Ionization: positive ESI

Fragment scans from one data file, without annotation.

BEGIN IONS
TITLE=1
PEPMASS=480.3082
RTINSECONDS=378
339.2895 999
480.3093 189
END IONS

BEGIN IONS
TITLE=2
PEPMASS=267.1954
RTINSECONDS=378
81.0699 52
98.9841 473
154.0625 46
267.1956 999
END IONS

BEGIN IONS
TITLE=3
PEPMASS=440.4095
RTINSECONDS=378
440.4100 999
END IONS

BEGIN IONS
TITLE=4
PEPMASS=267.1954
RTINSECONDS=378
98.9842 166
155.0470 32
211.1096 29
267.1960 999
END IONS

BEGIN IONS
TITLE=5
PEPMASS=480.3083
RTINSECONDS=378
339.2895 999
END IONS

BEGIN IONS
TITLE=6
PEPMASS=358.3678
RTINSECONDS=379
358.3679 999
END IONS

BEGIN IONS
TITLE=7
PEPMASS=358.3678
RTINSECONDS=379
358.3685 999
END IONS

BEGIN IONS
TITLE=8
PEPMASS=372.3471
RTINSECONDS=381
372.3473 999
END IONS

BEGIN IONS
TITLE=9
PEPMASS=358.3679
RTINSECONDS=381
358.3688 999
END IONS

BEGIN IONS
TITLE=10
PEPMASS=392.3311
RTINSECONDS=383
392.3313 999
END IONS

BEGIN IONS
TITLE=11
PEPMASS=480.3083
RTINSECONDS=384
339.2894 999
480.3084 876
END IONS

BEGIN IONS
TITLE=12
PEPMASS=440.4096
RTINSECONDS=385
440.4096 999
END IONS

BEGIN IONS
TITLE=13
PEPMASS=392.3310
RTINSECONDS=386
392.3315 999
END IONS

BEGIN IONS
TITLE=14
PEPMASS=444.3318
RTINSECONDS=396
427.3056 999
END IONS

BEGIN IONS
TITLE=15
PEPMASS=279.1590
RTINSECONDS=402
279.1590 999
END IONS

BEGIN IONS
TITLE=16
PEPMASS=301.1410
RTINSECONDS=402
301.1410 999
END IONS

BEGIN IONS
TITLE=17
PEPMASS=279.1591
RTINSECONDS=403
149.0234 999
END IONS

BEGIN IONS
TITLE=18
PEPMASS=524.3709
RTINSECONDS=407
184.0734 999
524.3709 517
END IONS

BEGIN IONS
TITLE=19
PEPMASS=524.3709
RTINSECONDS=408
184.0734 999
524.3716 533
END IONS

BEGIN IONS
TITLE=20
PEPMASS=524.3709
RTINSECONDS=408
524.3708 999
END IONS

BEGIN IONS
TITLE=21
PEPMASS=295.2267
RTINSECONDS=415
295.2270 999
END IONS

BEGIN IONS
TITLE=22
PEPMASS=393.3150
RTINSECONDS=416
393.3151 999
END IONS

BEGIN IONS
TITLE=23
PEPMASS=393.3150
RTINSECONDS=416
393.3149 999
END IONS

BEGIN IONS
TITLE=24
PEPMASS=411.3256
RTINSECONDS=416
411.3258 999
END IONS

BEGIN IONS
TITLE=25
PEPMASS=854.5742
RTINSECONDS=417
854.5746 999
END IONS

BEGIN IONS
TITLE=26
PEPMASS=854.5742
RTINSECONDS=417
577.5189 999
END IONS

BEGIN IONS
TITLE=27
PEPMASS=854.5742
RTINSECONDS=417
577.5184 999
END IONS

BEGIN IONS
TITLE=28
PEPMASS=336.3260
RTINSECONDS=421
319.2997 394
336.3263 999
END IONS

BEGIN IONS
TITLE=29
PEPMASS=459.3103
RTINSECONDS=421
459.3103 999
END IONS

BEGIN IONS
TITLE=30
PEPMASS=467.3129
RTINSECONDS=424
467.3129 999
END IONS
